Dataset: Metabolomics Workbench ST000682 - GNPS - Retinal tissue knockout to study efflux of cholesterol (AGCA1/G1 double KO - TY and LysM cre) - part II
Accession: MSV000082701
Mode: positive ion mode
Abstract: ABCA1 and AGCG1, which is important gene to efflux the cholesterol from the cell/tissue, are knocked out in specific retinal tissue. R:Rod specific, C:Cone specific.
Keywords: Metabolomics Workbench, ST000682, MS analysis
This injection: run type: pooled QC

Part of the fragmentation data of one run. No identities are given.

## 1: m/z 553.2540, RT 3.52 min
mz,intensity
553.254,100
512.437,16
512.415,34
512.383,8
512.348,17
480.405,14
480.327,8
480.263,10
463.417,10
463.393,16
358.368,65
341.092,10
327.198,19
235.168,10

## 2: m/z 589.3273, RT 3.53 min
mz,intensity
589.326,100
553.447,2
553.391,2
553.254,69
512.413,18
512.354,2
512.333,4
480.412,9
480.340,4
463.410,5
463.388,3
358.369,13
327.204,6
59.063,47

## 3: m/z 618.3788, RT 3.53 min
mz,intensity
618.377,17
589.496,3
589.435,3
589.328,100
553.459,2
553.403,4
553.257,36
512.414,5
512.333,4
480.420,4
480.383,2
463.381,3
358.366,4
88.113,5

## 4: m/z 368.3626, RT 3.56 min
mz,intensity
351.337,5
313.236,8
313.158,7
313.140,9
310.310,49
310.243,8
310.205,5
293.176,5
275.275,5
205.085,14
149.023,100
89.117,7
88.111,7
59.063,21

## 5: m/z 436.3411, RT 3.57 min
mz,intensity
419.360,13
391.285,11
376.327,22
368.381,10
368.268,14
359.311,51
341.301,100
313.152,11
310.311,53
310.198,13
267.267,37
249.255,12
223.149,12
149.022,53

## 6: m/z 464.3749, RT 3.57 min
mz,intensity
464.373,53
447.285,37
438.376,26
438.189,22
436.357,30
397.292,29
376.337,20
359.313,61
341.308,100
310.312,53
293.288,19
267.265,20
239.151,22
74.098,70

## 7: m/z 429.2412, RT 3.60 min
mz,intensity
429.242,48
383.335,100
383.253,2
383.191,2
383.169,2
365.337,9
301.140,27
239.233,2
165.089,3
157.100,2
132.138,4
59.063,8

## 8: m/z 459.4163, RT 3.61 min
mz,intensity
459.413,16
442.317,11
432.345,9
432.293,11
432.260,12
432.235,14
429.305,18
429.240,100
415.214,53
383.333,96
301.142,38
281.133,14
135.080,13
59.063,39

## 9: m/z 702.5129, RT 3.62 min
mz,intensity
532.407,30
532.364,100
532.276,39
468.407,25
468.380,54
468.325,32
459.221,30
429.253,26
429.226,27
415.209,36
383.330,30
301.142,42
283.185,32
177.091,52

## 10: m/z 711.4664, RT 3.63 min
mz,intensity
711.468,12
702.512,100
532.375,20
532.273,17
468.388,13
468.287,11
424.356,14
423.345,10
414.264,17
413.269,14
383.336,13
219.174,23
177.088,16
59.063,53

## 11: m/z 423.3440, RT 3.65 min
mz,intensity
423.345,100
405.354,3
401.346,18
401.286,3
401.203,3
383.345,12
365.335,27
365.301,4
365.263,3
365.140,7
356.348,3
341.105,2
320.291,9
298.310,97

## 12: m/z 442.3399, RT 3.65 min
mz,intensity
442.342,19
425.312,13
423.343,100
423.299,5
423.184,5
407.369,4
401.340,6
383.348,4
375.329,4
365.331,20
365.141,5
298.311,45
175.134,3
59.052,4

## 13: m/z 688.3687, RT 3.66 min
mz,intensity
688.366,24
671.343,20
551.286,16
540.429,100
523.402,69
442.341,20
425.313,13
423.347,43
389.270,16
271.116,39
253.106,19
191.105,38
165.090,17
149.022,14

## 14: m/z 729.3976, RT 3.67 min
mz,intensity
729.395,100
688.520,40
688.367,31
671.339,33
551.285,33
540.428,66
523.396,54
431.232,13
423.346,20
392.280,13
391.290,26
271.121,24
149.022,12
59.063,12

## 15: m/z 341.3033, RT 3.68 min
mz,intensity
341.301,100
167.083,16
152.060,30
127.079,27
123.079,27
57.074,5

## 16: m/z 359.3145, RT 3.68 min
mz,intensity
341.309,100
341.277,4
341.163,16
341.093,90
324.252,12
293.987,15
267.268,7
247.045,10
232.960,7
173.149,12
151.119,11
133.064,13
59.067,8
57.074,15

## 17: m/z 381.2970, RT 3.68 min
mz,intensity
381.297,100
359.372,15
359.335,2
359.261,2
359.203,7
359.190,4
341.304,20
341.271,2
341.256,5
341.095,10
313.204,4
267.270,3
103.132,4
102.128,6

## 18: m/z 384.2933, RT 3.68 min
mz,intensity
384.297,6
381.297,100
381.231,3
367.368,3
367.269,10
359.372,10
359.324,3
359.199,11
341.315,5
341.296,5
341.097,5
302.157,4
301.151,3
59.053,5

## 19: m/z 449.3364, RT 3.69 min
mz,intensity
449.336,24
413.267,100
391.285,6
301.141,6
149.023,3
59.063,48

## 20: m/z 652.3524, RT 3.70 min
mz,intensity
652.345,10
635.326,66
579.259,10
523.199,7
457.358,2
457.284,9
449.338,36
413.266,100
401.227,8
391.285,6
345.164,6
341.243,2
301.145,4
219.173,2

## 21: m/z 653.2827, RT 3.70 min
mz,intensity
653.285,29
636.328,27
635.325,100
597.217,5
580.268,5
579.263,19
541.162,5
523.197,14
467.145,7
457.282,5
449.342,29
413.266,69
401.221,6
219.173,5

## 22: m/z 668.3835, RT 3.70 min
mz,intensity
668.383,18
653.279,52
651.351,100
636.329,46
635.322,92
597.225,12
580.263,11
579.262,24
523.206,17
457.281,8
449.332,20
413.267,65
401.228,10
353.188,10

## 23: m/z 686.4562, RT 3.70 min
mz,intensity
668.391,16
653.281,32
651.356,100
636.335,19
635.327,50
597.224,7
595.299,10
579.266,15
449.334,12
413.266,32
391.281,44
353.190,6
279.157,22
149.023,21

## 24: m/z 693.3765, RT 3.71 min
mz,intensity
693.378,100
668.403,11
653.289,33
651.360,96
636.326,24
635.329,57
595.301,11
579.267,15
413.263,31
391.283,71
279.159,28
205.086,13
149.022,32
59.063,19

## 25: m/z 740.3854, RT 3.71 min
mz,intensity
693.377,100
686.540,6
653.274,16
651.354,60
636.332,16
635.332,27
595.285,5
579.253,5
449.339,6
415.274,8
413.266,17
391.285,35
279.157,15
88.112,7

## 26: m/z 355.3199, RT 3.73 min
mz,intensity
338.335,10
338.227,4
321.318,4
312.363,9
312.323,100
312.251,3
312.225,4
295.212,4
295.197,5
294.315,3
267.135,3
256.267,12
161.118,3
59.062,4

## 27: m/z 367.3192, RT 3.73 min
mz,intensity
367.316,3
355.303,7
355.273,6
355.245,5
355.212,7
355.106,4
338.349,6
338.224,7
322.308,7
312.359,15
312.324,45
256.267,5
89.116,31
88.112,100

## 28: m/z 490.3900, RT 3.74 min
mz,intensity
490.393,41
367.364,26
367.343,10
367.267,100
367.202,12
355.301,9
355.275,6
355.238,10
338.345,8
322.309,17
312.325,50
312.304,8
149.027,6
100.115,13

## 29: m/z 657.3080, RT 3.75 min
mz,intensity
657.303,100
490.389,17
490.355,4
490.301,3
490.257,3
367.375,4
367.357,4
367.327,3
367.262,19
367.172,4
355.329,3
355.261,4
312.327,10
301.139,3

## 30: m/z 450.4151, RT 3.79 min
mz,intensity
450.416,6
436.344,19
419.377,3
391.286,7
377.114,3
360.325,5
360.291,9
347.318,4
325.324,2
301.141,3
149.023,7
60.083,7
60.065,13
59.063,100

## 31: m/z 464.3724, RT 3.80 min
mz,intensity
464.369,23
450.407,11
450.343,100
436.344,12
436.265,5
433.390,3
433.143,2
395.149,3
391.284,8
360.322,5
360.287,5
347.315,8
149.024,2
74.098,26

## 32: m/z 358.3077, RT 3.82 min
mz,intensity
358.307,85
341.092,20
336.326,100
336.131,7
319.301,48
310.311,32
301.290,13
293.178,2
292.985,4
274.971,2
249.222,2
240.230,3
219.211,2
184.168,2

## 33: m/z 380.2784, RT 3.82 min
mz,intensity
380.276,9
358.369,65
358.310,100
341.096,30
340.359,4
336.327,56
336.126,4
319.298,27
310.310,17
301.290,8
292.986,7
251.048,5
195.122,5
102.128,70

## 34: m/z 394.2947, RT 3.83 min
mz,intensity
394.299,34
380.342,14
380.277,22
363.307,14
358.369,71
358.308,100
341.092,18
336.327,48
319.300,23
195.121,24
151.028,39
150.027,24
149.023,19
59.062,60

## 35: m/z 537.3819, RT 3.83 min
mz,intensity
403.302,38
394.368,31
394.317,25
394.295,74
385.302,31
377.332,28
358.367,74
358.308,100
336.324,62
319.301,25
195.121,37
151.029,54
150.024,36
149.022,35

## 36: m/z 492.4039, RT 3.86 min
mz,intensity
492.405,93
475.300,42
419.237,25
391.292,4
363.171,35
307.107,11
251.047,10
149.023,7
102.128,100
60.082,4

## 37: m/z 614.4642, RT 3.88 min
mz,intensity
614.463,100
492.405,23
492.362,3
492.331,4
475.300,13
467.373,4
439.341,4
419.236,6
415.237,6
363.171,8
336.126,3
307.107,3
177.091,33
133.065,2

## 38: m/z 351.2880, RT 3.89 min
mz,intensity
351.286,53
311.314,29
311.298,100
311.147,8
294.199,36
261.134,12
261.100,8
239.246,21
239.232,22
221.223,9
181.087,8
167.148,8
165.165,8
143.158,9

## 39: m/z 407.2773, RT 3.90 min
mz,intensity
407.275,41
402.321,100
402.217,4
385.346,3
385.296,25
385.226,3
367.312,3
363.282,5
351.341,4
351.282,14
311.299,16
261.113,4
239.234,4
129.104,5

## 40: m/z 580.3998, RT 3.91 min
mz,intensity
580.400,37
563.374,70
407.348,13
407.308,17
407.275,72
402.403,11
402.319,100
402.217,7
385.295,28
351.283,12
311.293,10
302.145,56
301.140,55
119.085,65

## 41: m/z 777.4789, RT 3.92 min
mz,intensity
777.477,28
761.584,13
761.498,31
648.325,14
628.193,80
445.122,29
429.085,14
371.101,100
359.031,18
355.068,70
299.060,20
285.009,14
223.063,15
219.174,43

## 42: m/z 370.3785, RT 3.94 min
mz,intensity
370.375,39
353.340,100
353.284,4
352.326,4
335.324,6
335.283,3
311.294,7
302.148,4
288.168,3
227.126,5
119.085,4
88.109,4
59.063,80
57.072,4

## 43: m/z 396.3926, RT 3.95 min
mz,intensity
396.387,33
370.373,40
370.330,41
370.281,6
370.222,5
370.198,7
353.341,82
353.243,5
351.229,6
313.209,6
217.144,4
118.124,5
101.061,8
59.063,100

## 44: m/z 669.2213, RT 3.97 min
mz,intensity
669.221,54
396.391,27
396.328,8
396.303,14
396.259,55
396.218,10
379.230,6
370.378,14
370.342,11
370.233,6
353.342,21
279.097,6
219.174,100
59.062,30

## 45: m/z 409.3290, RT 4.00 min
mz,intensity
409.329,100
392.286,19
380.349,2
380.273,6
363.310,3
312.326,25
280.162,3
279.155,2
251.047,2
195.120,3
168.036,4
167.034,7
150.027,21
149.023,44

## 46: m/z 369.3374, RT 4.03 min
mz,intensity
360.324,40
360.216,4
338.342,100
338.238,3
338.222,4
325.334,5
325.312,3
321.317,14
303.304,9
301.142,8
256.263,4
163.075,23
149.131,3
59.064,4

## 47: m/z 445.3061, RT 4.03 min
mz,intensity
445.307,89
369.389,6
369.345,19
369.290,21
360.325,35
338.342,100
338.209,6
325.332,9
321.314,12
303.314,6
301.145,6
256.264,9
163.075,17
59.062,12

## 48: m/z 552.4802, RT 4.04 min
mz,intensity
552.480,28
535.475,6
445.396,8
445.364,21
445.305,100
445.246,21
409.327,6
369.325,7
369.303,5
369.225,8
360.322,20
352.247,4
338.339,54
301.145,6

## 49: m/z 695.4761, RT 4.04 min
mz,intensity
695.473,42
678.447,29
580.543,42
552.480,40
552.400,6
552.361,5
460.290,5
445.367,6
445.303,45
360.320,5
338.342,20
242.115,8
219.173,100
59.062,5

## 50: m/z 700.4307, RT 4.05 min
mz,intensity
700.425,100
695.548,11
695.474,58
695.355,42
678.451,39
580.541,46
552.488,8
552.455,9
552.348,6
445.364,6
445.302,30
338.349,7
242.112,6
219.174,96

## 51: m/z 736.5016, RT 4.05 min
mz,intensity
736.503,23
700.548,17
700.509,8
700.430,100
695.478,31
695.350,10
695.329,5
678.449,18
622.399,7
580.536,30
552.470,8
482.269,6
445.307,13
219.175,24

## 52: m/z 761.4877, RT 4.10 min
mz,intensity
761.483,100
744.458,10
688.393,3
219.173,79
179.105,4

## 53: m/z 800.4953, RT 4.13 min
mz,intensity
800.501,16
782.417,100
766.440,14
393.288,3
392.288,5
391.285,3

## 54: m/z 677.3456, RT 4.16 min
mz,intensity
677.347,33
636.460,3
636.318,13
619.296,100
589.296,3
589.273,2
427.205,2
388.340,4
371.316,53
259.189,11
241.178,4
59.063,6

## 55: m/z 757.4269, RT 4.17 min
mz,intensity
757.430,12
745.491,100
728.467,15
672.393,3
219.174,80
163.110,4

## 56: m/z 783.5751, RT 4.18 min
mz,intensity
783.576,25
757.571,2
757.426,29
745.487,100
728.464,12
413.267,27
393.296,63
219.174,20

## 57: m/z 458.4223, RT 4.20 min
mz,intensity
458.416,18
441.387,8
441.315,6
423.386,9
371.313,100
371.247,7
371.204,28
354.345,7
323.322,6
259.196,54
241.181,31
147.063,59
129.052,9
88.113,40

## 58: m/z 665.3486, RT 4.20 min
mz,intensity
665.348,100
458.416,18
458.288,12
441.376,16
423.389,12
371.316,83
371.204,13
357.270,12
279.125,13
259.191,38
237.163,44
235.151,15
133.064,52
119.086,51

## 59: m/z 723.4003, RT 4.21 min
mz,intensity
723.399,100
665.453,3
665.349,28
663.555,2
458.422,5
429.187,2
411.189,2
371.315,7
279.120,2
259.188,2
237.165,9
219.174,2
133.065,3
59.063,14

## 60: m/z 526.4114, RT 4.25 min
mz,intensity
526.412,100
509.456,3
509.414,4
508.386,3
491.442,3
459.392,3
405.363,17
405.304,73
405.243,7
405.203,3
327.177,14
177.090,55
149.023,12
133.063,9

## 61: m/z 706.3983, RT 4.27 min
mz,intensity
706.402,100
526.476,13
526.411,66
526.357,7
526.327,10
509.413,11
491.459,3
459.377,4
413.263,3
405.360,6
405.308,17
327.182,10
177.091,15
88.113,16

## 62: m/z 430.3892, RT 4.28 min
mz,intensity
430.391,100
413.378,2
412.374,2
400.380,18
400.319,2
400.246,2
395.357,3
382.323,1
325.316,3
297.280,12
174.147,32
156.137,6
138.128,1
116.104,1

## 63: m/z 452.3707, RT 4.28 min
mz,intensity
452.372,9
430.386,100
430.252,3
413.363,2
400.377,14
325.307,2
297.278,12
174.149,21
156.139,6

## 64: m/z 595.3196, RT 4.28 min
mz,intensity
595.321,12
578.395,19
452.374,20
430.388,100
430.241,5
400.381,15
369.257,2
297.278,13
239.143,2
174.149,12
159.078,3
156.138,2
120.088,5
119.086,14

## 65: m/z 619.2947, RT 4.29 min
mz,intensity
619.294,71
595.493,8
595.444,11
595.416,29
595.310,21
589.281,7
578.394,42
539.262,8
452.374,17
430.389,100
400.380,17
297.278,13
174.151,4
159.081,4

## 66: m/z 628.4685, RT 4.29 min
mz,intensity
628.477,73
619.411,9
619.297,100
611.440,22
595.491,10
595.421,29
595.319,24
589.288,24
578.390,35
452.386,8
430.390,63
297.277,8
177.090,20
119.084,7

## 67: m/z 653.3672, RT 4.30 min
mz,intensity
647.510,100
647.434,12
628.475,35
619.294,23
611.438,11
611.414,4
595.434,4
589.284,5
578.403,5
447.168,20
430.388,16
391.104,5
353.191,4
184.073,50

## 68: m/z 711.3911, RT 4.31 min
mz,intensity
711.388,55
653.506,3
653.339,100
647.510,33
647.440,3
628.467,10
619.293,7
611.427,3
578.390,4
447.170,13
430.396,4
391.109,3
184.072,4
59.063,6

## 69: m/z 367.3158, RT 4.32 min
mz,intensity
326.340,100
326.304,6
325.310,2
322.301,3
309.224,18
285.174,6
284.297,9
193.147,2
175.130,3
89.116,38
88.113,100
59.062,3

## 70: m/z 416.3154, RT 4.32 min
mz,intensity
367.370,14
367.342,13
367.292,13
367.251,37
367.196,15
343.225,22
326.342,100
322.316,9
309.228,9
287.161,12
247.207,13
191.143,19
135.080,43
119.086,9

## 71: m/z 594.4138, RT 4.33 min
mz,intensity
577.390,78
443.313,13
419.313,48
419.252,16
416.318,31
399.343,10
367.358,10
367.268,12
367.244,13
343.234,13
326.343,60
287.167,11
149.024,29
119.086,100

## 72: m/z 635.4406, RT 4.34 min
mz,intensity
635.444,100
594.516,7
594.466,39
594.420,50
577.391,97
443.319,14
419.323,24
416.307,7
343.227,5
326.345,24
301.150,4
287.163,5
119.082,5
59.062,14

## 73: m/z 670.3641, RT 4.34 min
mz,intensity
653.333,87
635.542,6
635.438,100
597.271,5
594.475,9
594.423,37
594.327,4
577.388,50
457.298,5
447.168,9
443.315,8
419.322,8
339.177,5
326.344,10

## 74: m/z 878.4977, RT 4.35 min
mz,intensity
878.494,49
854.496,94
693.486,40
670.489,4
669.486,100
653.338,12
635.442,5
577.386,2
385.272,7

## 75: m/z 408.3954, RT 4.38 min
mz,intensity
391.284,45
312.327,59
279.160,8
195.123,4
167.034,15
149.023,100
71.087,2

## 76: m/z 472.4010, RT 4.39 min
mz,intensity
472.397,47
455.393,3
437.390,3
423.356,4
413.268,8
408.386,8
408.349,3
391.340,10
391.284,100
312.326,18
279.159,16
195.121,9
167.033,15
149.023,79

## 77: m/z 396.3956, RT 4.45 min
mz,intensity
396.393,15
350.343,22
340.348,28
338.339,25
323.318,2
321.315,6
305.309,2
303.302,3
59.063,100

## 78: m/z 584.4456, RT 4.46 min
mz,intensity
444.402,44
444.268,7
409.385,9
396.394,85
396.267,7
350.339,93
340.347,80
338.341,100
323.331,8
321.321,15
311.308,6
311.292,11
303.303,15
177.091,30

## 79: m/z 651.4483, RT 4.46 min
mz,intensity
584.492,19
584.452,53
567.452,18
444.406,45
416.251,22
396.393,75
350.340,80
340.347,100
338.341,83
321.315,31
303.308,17
219.171,32
198.089,38
177.092,49

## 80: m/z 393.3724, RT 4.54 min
mz,intensity
393.372,55
281.164,9
280.162,6
267.269,4
169.039,10
168.037,14
167.033,13
151.027,64
150.026,93
149.023,100
109.101,17
71.087,4
67.056,4
57.072,3

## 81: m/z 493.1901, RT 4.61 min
mz,intensity
493.193,38
476.322,5
476.296,3
467.433,3
467.392,3
467.343,5
467.245,100
417.159,60
361.095,5
335.176,4
305.035,3
241.061,4
223.050,9
102.128,3

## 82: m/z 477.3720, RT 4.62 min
mz,intensity
477.378,3
417.159,100
361.097,27
335.175,55
305.036,11
279.114,26
271.204,17
243.173,5
223.050,11
215.144,11
213.162,3
159.080,4
147.120,4
59.063,4

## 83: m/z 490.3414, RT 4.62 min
mz,intensity
477.214,5
473.319,43
417.250,14
417.159,100
361.190,15
361.094,35
335.176,53
305.128,5
305.033,16
279.113,27
271.203,22
243.176,4
223.051,22
215.145,13

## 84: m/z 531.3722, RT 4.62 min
mz,intensity
490.344,6
473.317,73
417.259,28
417.159,100
361.189,40
361.094,26
335.178,47
305.128,19
305.030,16
279.113,26
271.214,11
271.200,6
223.052,13
215.140,11

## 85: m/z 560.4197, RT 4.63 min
mz,intensity
531.372,13
490.342,9
473.320,65
417.257,27
417.159,100
361.193,41
361.095,38
335.174,46
305.127,8
305.031,9
279.115,23
271.206,15
223.049,13
88.114,8

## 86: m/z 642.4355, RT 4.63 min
mz,intensity
625.320,35
621.312,70
565.246,16
509.186,100
453.123,67
433.154,23
397.060,22
335.178,9
297.125,9
279.115,35
271.206,18
241.061,10
223.051,47
215.142,10

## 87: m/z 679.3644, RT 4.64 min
mz,intensity
679.364,100
677.202,2
643.293,24
621.307,2
59.063,11

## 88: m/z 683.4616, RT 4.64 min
mz,intensity
679.364,100
623.317,81
622.312,13
621.311,4
567.252,11
566.250,4
511.190,9
510.187,7
509.185,2

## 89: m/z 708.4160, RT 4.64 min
mz,intensity
708.414,100
706.155,1
683.379,1
679.364,8
623.316,12
622.316,2
621.314,1
567.252,3
566.250,1
511.193,3
510.189,2
509.189,1
454.122,1
88.112,15

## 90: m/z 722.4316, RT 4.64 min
mz,intensity
722.424,97
708.417,100
621.310,74
565.243,4
509.184,4
102.128,20

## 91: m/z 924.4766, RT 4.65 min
mz,intensity
924.470,8
902.499,100
815.461,5
717.488,22
695.504,35
207.998,6
